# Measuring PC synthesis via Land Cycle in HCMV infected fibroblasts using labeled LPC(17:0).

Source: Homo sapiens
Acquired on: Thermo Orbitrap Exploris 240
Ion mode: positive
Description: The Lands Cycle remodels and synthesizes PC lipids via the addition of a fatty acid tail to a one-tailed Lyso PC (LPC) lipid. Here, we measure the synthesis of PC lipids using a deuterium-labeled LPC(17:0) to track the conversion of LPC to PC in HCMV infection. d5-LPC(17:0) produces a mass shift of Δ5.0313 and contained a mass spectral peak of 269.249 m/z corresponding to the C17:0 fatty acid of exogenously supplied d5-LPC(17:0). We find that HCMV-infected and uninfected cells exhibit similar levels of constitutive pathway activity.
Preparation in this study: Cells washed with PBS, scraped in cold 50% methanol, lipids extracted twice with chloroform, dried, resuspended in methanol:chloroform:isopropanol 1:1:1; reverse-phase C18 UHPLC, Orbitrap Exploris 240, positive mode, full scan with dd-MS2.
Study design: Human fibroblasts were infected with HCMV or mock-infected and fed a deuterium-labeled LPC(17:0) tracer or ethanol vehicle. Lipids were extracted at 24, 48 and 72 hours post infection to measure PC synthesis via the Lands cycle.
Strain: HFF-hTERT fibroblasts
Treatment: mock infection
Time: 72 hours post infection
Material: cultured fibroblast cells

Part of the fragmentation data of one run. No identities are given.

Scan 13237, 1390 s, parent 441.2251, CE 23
<x>70.910 87.943 202.066 417.786 441.225</x>
<intensity>5 4 6 4 100</intensity>

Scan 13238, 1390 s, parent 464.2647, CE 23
<x>64.027 103.884 183.044 351.297 443.792</x>
<intensity>87 70 84 100 79</intensity>

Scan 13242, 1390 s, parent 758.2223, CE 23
<x>125.928 149.045 167.056 221.085 225.044 239.095 265.132 281.051 295.103 299.062 341.019 355.071 359.028 415.036 427.468 429.089 503.107 758.220</x>
<intensity>4 7 9 9 8 17 4 34 6 100 8 39 37 40 5 61 59 9</intensity>

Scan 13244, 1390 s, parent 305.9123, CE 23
<x>56.008 66.962 111.846 125.009</x>
<intensity>98 88 74 100</intensity>

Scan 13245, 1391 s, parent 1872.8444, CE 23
<x>261.665 529.713 542.559 601.309 609.050 618.691 870.471 1256.373 1441.791</x>
<intensity>83 75 83 69 82 75 100 88 96</intensity>

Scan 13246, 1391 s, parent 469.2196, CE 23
<x>64.945 67.048 93.024 143.859 327.843 400.991 469.220</x>
<intensity>24 27 23 24 28 22 100</intensity>

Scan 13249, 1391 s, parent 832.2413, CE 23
<x>116.008 127.888 174.804 221.085 239.095 281.051 295.103 299.062 350.971 355.070 359.027 382.129 415.037 429.089 503.107 702.826</x>
<intensity>7 7 6 12 11 10 8 23 6 100 8 6 14 6 13 7</intensity>

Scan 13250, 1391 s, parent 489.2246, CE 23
<x>75.022 145.031 154.039 285.810 355.213 359.381 462.931 481.905 489.224</x>
<intensity>6 7 6 6 7 6 7 7 100</intensity>

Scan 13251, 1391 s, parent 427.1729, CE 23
<x>105.865 147.888 174.824 215.823 268.838 427.173</x>
<intensity>14 14 14 14 17 100</intensity>

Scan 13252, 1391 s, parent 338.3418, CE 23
<x>74.933 134.917 202.066 338.342</x>
<intensity>39 43 78 100</intensity>

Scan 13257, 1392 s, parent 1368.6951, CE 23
<x>150.148 201.983 303.213 433.199 523.856 570.680 602.647 625.322 727.183 961.770</x>
<intensity>96 81 88 96 79 87 81 83 100 85</intensity>

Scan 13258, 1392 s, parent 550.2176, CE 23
<x>59.906 139.953 198.852 276.877 330.192 472.420</x>
<intensity>95 100 90 94 87 78</intensity>
